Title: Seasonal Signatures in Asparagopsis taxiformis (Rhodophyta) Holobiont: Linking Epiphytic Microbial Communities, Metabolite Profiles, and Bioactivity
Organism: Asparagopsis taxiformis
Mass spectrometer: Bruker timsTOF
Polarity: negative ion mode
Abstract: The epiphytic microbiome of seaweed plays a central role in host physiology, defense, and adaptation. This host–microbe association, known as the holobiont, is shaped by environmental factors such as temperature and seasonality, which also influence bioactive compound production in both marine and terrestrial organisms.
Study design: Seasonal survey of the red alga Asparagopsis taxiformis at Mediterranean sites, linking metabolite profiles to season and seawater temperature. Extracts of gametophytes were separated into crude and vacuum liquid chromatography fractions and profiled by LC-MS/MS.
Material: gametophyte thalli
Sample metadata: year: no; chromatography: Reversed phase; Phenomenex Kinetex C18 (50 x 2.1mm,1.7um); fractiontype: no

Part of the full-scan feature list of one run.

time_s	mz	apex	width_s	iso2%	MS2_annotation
610	491.385	9.6e3	6	-
610	445.379	9.3e3	6	-
610	977.641	4.2e3	17	-
612	575.471	7.4e3	6	-
612	707.487	5.8e3	9	-
612	421.832	5.6e3	8	-
612	341.004	5.3e3	15	-
612	720.294	5.0e3	11	-
614	451.293	1.2e4	113	-
614	626.271	1.1e4	15	-
614	456.274	9.7e3	8	-
614	405.286	8.1e3	71	-
614	335.295	5.8e3	9	-
614	839.588	5.5e3	23	-
616	515.414	1.7e4	8	-
618	375.294	9.0e4	75	-
618	670.508	1.5e4	8	-
620	389.309	2.2e5	73	6
620	947.587	7.1e3	8	-
622	655.421	5.6e4	9	10
622	407.353	5.4e3	8	-
623	520.393	1.1e5	113	-
623	847.560	2.7e4	8	16
623	821.544	2.2e4	8	17
623	406.278	9.7e3	6	-
623	377.295	5.9e3	75	-
625	297.280	2.1e4	9	-
625	657.476	6.1e3	9	-
625	463.346	5.6e3	11	-
625	446.363	5.0e3	13	-
625	832.323	4.8e3	34	-
625	460.379	4.4e3	13	-
627	840.477	6.7e3	49	-
629	519.391	2.7e5	113	-
629	216.833	6.0e3	111	-
629	829.509	4.1e3	6	-
631	645.476	1.0e4	9	-
631	564.463	7.9e3	9	-
631	850.505	6.1e3	54	-
631	297.047	4.2e3	9	-
633	329.288	1.2e5	45	7
633	522.392	9.3e3	110	-
633	668.318	8.3e3	13	-
633	671.493	7.0e3	11	-
633	323.296	6.7e3	15	-
633	804.500	5.2e3	50	26
633	422.840	4.3e3	9	-
635	736.289	8.0e3	13	-
635	344.281	6.8e3	15	-
635	682.333	5.6e3	11	-
635	750.304	4.8e3	11	-
636	449.294	5.1e4	114	-
636	873.575	5.2e3	9	-
638	720.295	1.3e4	7	-
638	328.286	1.0e4	11	-
638	411.291	5.0e3	15	-
638	710.264	4.9e3	11	-
640	365.285	2.6e4	17	-
640	435.848	1.0e4	11	-
640	734.309	9.8e3	15	-
640	861.577	6.9e3	9	-
640	659.492	6.7e3	11	-
642	769.546	5.3e4	13	13
642	112.986	4.8e4	11	-
642	326.270	2.4e4	11	-
642	721.502	1.1e4	11	-
642	282.280	6.3e3	13	-
644	747.518	6.3e4	8	13	PG 34:1, C40H77O10P [M-H]-
644	732.293	1.2e4	9	-
644	935.407	5.5e3	7	-
646	654.302	1.5e5	9	6
646	773.533	6.6e4	7	12	PG 36:2, C42H79O10P [M-H]-
646	162.982	4.8e4	9	-
646	534.303	1.6e4	9	-
646	864.521	7.8e3	47	16
648	713.437	1.3e4	9	-
648	172.910	5.7e3	11	-
648	802.525	4.2e3	9	-
649	336.327	8.2e4	7	-
649	623.453	1.0e4	15	-
649	552.463	9.8e3	11	-
649	705.583	5.9e3	51	39
651	718.314	1.2e6	15	5	C35H41FN9O7-
651	704.299	5.4e5	17	5
651	312.291	3.0e5	15	3
651	694.270	1.3e5	13	33
651	677.549	6.2e4	49	49
651	305.198	5.9e4	87	9
651	423.027	5.5e4	15	-
651	619.483	2.0e4	87	-
651	396.348	1.8e4	7	-
651	598.275	1.5e4	15	-
651	409.011	1.1e4	17	-
651	1173.760	9.6e3	15	-
651	172.958	6.8e3	15	-
651	578.268	6.4e3	15	-
651	638.288	4.9e3	15	-
651	549.383	4.9e3	78	-
651	597.368	4.7e3	56	-
651	569.329	4.1e3	42	61
653	1175.775	4.1e4	15	30
653	239.078	4.0e4	81	11
653	875.591	3.2e4	9	20
653	551.363	2.0e4	49	-
653	611.330	8.4e3	57	-
653	466.332	6.4e3	9	-
653	527.447	5.9e3	53	-
653	701.543	5.2e3	51	-
653	821.645	5.1e3	49	62
653	681.412	4.6e3	9	-
653	761.577	4.5e3	58	-
653	737.469	4.1e3	48	-
655	509.362	1.2e5	72	44
655	484.306	8.7e4	8	-
655	533.352	5.9e4	49	19
655	641.573	3.5e4	50	20
655	785.669	2.9e4	67	30
655	593.374	2.7e4	50	22
655	587.339	2.4e4	63	52
655	462.359	1.6e4	6	-
655	653.459	1.5e4	67	54
655	677.449	9.0e3	41	33
655	359.015	6.9e3	8	-
655	194.906	5.6e3	20	-
655	849.575	4.0e3	8	-
657	473.385	3.1e5	64	12
657	533.406	2.3e5	52	13
657	701.594	1.5e5	46	23
657	617.482	9.6e4	87	-
657	579.357	2.1e4	110	-
657	881.542	9.6e3	7	-
657	729.625	8.0e3	48	27
657	165.041	7.2e3	5	-
657	867.526	6.1e3	7	-
657	221.067	4.2e3	63	-
657	501.417	4.2e3	53	-
657	182.989	4.1e3	214	-
659	450.296	1.9e4	113	-
659	365.164	1.5e4	74	18
659	715.609	1.2e4	74	30
659	552.364	9.2e3	57	16
659	417.340	8.3e3	68	-
659	547.422	7.9e3	100	-
659	284.261	4.4e3	13	-
661	915.599	2.2e5	8	20
661	961.604	4.2e4	7	22
661	951.574	3.4e4	8	44
661	662.328	8.9e3	8	-
661	648.312	8.4e3	10	-
661	668.318	5.8e3	11	-
661	509.261	5.7e3	113	-
661	975.620	4.6e3	5	-
662	311.296	4.7e4	9	-
662	580.360	9.8e3	95	-
662	913.582	8.2e3	6	-
662	831.674	7.5e3	89	-
662	620.484	6.7e3	79	-
662	172.843	4.1e3	62	-
664	687.578	1.3e5	84	23
664	380.714	8.3e3	47	-
666	116.929	4.4e5	44	-
666	337.312	1.5e5	8	4
666	117.929	5.2e4	44	-
666	114.934	2.3e4	44	-
666	161.100	8.0e3	52	-
666	692.265	4.8e3	8	-
666	300.255	4.8e3	7	-
666	115.921	4.2e3	61	-
668	529.462	9.4e3	57	-
668	832.677	4.8e3	88	-
669	623.453	2.0e4	9	11
669	130.944	7.1e3	43	-
669	663.487	6.1e3	99	-
669	564.345	5.2e3	6	-
670	434.309	7.9e4	6	4
670	343.020	6.5e3	7	-
672	364.322	4.9e3	7	-
673	100.934	1.9e4	76	-
675	787.550	8.4e3	7	-
675	973.511	4.8e3	17	-
675	720.295	4.6e3	5	-
677	460.344	1.2e4	7	-	C28H46NO4-
677	483.348	8.0e3	7	-
677	949.466	4.3e3	15	-
678	282.281	3.1e4	9	-
678	672.273	6.5e3	9	-
679	686.308	1.7e5	10	5
679	700.324	8.4e4	10	6
679	676.279	1.0e4	11	39
679	516.288	7.1e3	11	-
679	476.276	4.5e3	9	-
682	298.239	7.4e3	8	-
683	566.479	8.7e3	9	-
687	497.341	4.2e3	7	-
689	720.295	4.2e3	7	-
690	997.610	6.3e3	8	26
690	196.902	5.4e3	77	-
697	236.916	1.9e4	21	-
697	238.912	1.2e4	19	-
699	318.885	5.5e3	12	-
